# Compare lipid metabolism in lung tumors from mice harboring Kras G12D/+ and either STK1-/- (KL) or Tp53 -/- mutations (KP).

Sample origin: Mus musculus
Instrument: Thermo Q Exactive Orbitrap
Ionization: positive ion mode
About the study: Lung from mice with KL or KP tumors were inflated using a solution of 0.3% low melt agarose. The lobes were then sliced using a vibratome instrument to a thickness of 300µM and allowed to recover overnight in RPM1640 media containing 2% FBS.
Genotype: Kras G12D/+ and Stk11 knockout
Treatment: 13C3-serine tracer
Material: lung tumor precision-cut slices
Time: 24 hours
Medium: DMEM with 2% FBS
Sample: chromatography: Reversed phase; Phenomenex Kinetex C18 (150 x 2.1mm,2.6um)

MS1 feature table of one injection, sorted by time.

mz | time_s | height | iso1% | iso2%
487.356 | 401 | 3.5e6 | 29 | 4
410.347 | 402 | 2.5e6 | 21 | -
553.372 | 402 | 2.0e6 | - | -
524.298 | 403 | 2.5e6 | 31 | 8
403.232 | 404 | 2.8e6 | 24 | -
497.331 | 404 | 1.3e6 | 13 | -
329.159 | 404 | 1.3e6 | 21 | -
517.329 | 404 | 1.0e6 | - | -
546.400 | 404 | 9.4e5 | 30 | -
397.331 | 404 | 8.7e5 | - | -
372.347 | 405 | 1.5e6 | 28 | -
532.280 | 405 | 2.6e6 | - | -
442.352 | 405 | 7.2e5 | 26 | -
688.415 | 406 | 6.0e6 | 35 | 7
394.329 | 406 | 7.5e5 | 26 | -
370.331 | 406 | 2.7e6 | 22 | -
392.313 | 406 | 1.1e6 | 25 | -
333.242 | 406 | 7.6e5 | 24 | -
474.259 | 407 | 1.3e6 | - | -
445.308 | 407 | 1.2e6 | 21 | -
366.321 | 407 | 1.1e6 | 22 | -
349.294 | 407 | 1.2e6 | 20 | -
502.373 | 407 | 8.9e5 | 32 | -
511.303 | 408 | 5.0e6 | 25 | 4
493.293 | 409 | 4.5e6 | - | -
533.284 | 409 | 2.2e6 | 22 | -
475.282 | 409 | 1.7e6 | 25 | -
424.342 | 410 | 5.4e6 | 27 | 3
559.324 | 410 | 4.5e6 | 26 | 6
558.295 | 410 | 6.9e5 | 37 | -
332.321 | 411 | 1.7e6 | - | -
313.321 | 411 | 3.0e6 | 22 | -
600.468 | 411 | 7.4e5 | 36 | -
398.326 | 412 | 1.0e6 | - | -
566.322 | 412 | 7.5e6 | 32 | -
574.339 | 412 | 4.5e6 | 27 | 5
590.321 | 412 | 4.4e6 | 30 | 6
448.342 | 412 | 3.5e6 | 26 | 5
592.350 | 412 | 2.4e6 | 30 | -
452.313 | 412 | 1.2e6 | 21 | -
614.332 | 412 | 1.1e6 | 28 | -
476.311 | 413 | 1.1e6 | 24 | -
486.349 | 413 | 9.4e5 | - | -
504.306 | 413 | 4.9e6 | 23 | 3
509.337 | 413 | 3.1e6 | 22 | 5
305.268 | 413 | 1.8e6 | 15 | -
393.240 | 413 | 9.1e5 | 18 | -
322.295 | 414 | 7.1e5 | 15 | -
539.312 | 414 | 8.8e5 | 23 | -
517.330 | 415 | 5.8e6 | 25 | 5
556.442 | 415 | 1.1e6 | 33 | -
478.293 | 416 | 7.2e6 | 25 | 5
500.275 | 416 | 9.6e5 | 23 | -
508.339 | 416 | 1.7e6 | - | -
284.295 | 416 | 1.1e6 | 19 | -
524.274 | 417 | 2.3e6 | 25 | -
548.274 | 417 | 1.4e6 | 25 | 10
412.282 | 417 | 1.3e6 | 18 | -
361.273 | 417 | 8.3e5 | 27 | -
445.308 | 418 | 6.5e6 | 22 | 3
410.266 | 418 | 3.3e6 | 20 | 2
348.274 | 418 | 1.0e6 | 16 | -
467.290 | 418 | 8.2e5 | 21 | -
385.342 | 418 | 7.8e5 | 21 | -
388.288 | 418 | 6.9e5 | 28 | -
311.294 | 418 | 3.0e6 | 22 | -
413.348 | 419 | 9.9e5 | 19 | -
261.242 | 420 | 1.1e6 | 17 | -
526.315 | 420 | 1.1e6 | 25 | -
504.334 | 420 | 4.9e6 | 24 | 4
486.324 | 420 | 4.4e6 | 23 | 3
512.416 | 420 | 1.6e6 | 31 | -
468.313 | 420 | 1.3e6 | 31 | -
471.379 | 420 | 9.2e5 | 29 | -
332.320 | 421 | 2.0e6 | 22 | 7
558.295 | 421 | 1.4e6 | 29 | 7
579.387 | 421 | 1.1e6 | 34 | -
606.295 | 421 | 1.1e6 | 30 | -
603.387 | 421 | 9.4e5 | 30 | -
627.387 | 421 | 6.8e5 | 38 | -
326.378 | 422 | 6.8e6 | 23 | 4
582.295 | 423 | 1.3e6 | 30 | -
592.328 | 423 | 6.8e5 | - | -
443.326 | 423 | 1.2e6 | 37 | -
428.316 | 423 | 8.9e5 | 36 | -
650.402 | 424 | 1.5e6 | 42 | -
390.298 | 424 | 1.3e6 | 20 | -
350.305 | 424 | 1.2e6 | 26 | -
624.387 | 424 | 7.6e5 | - | -
368.316 | 425 | 4.7e6 | 22 | 3
468.389 | 425 | 2.0e6 | 24 | -
356.315 | 425 | 1.2e6 | 24 | -
548.274 | 425 | 1.8e6 | 33 | 9
341.305 | 425 | 1.7e6 | 22 | -
636.387 | 425 | 8.6e5 | 36 | -
524.274 | 426 | 2.4e6 | 30 | -
570.355 | 426 | 1.7e6 | 45 | 11
422.324 | 426 | 1.4e6 | 30 | -
480.345 | 426 | 1.3e6 | 29 | -
500.274 | 426 | 8.5e5 | 28 | -
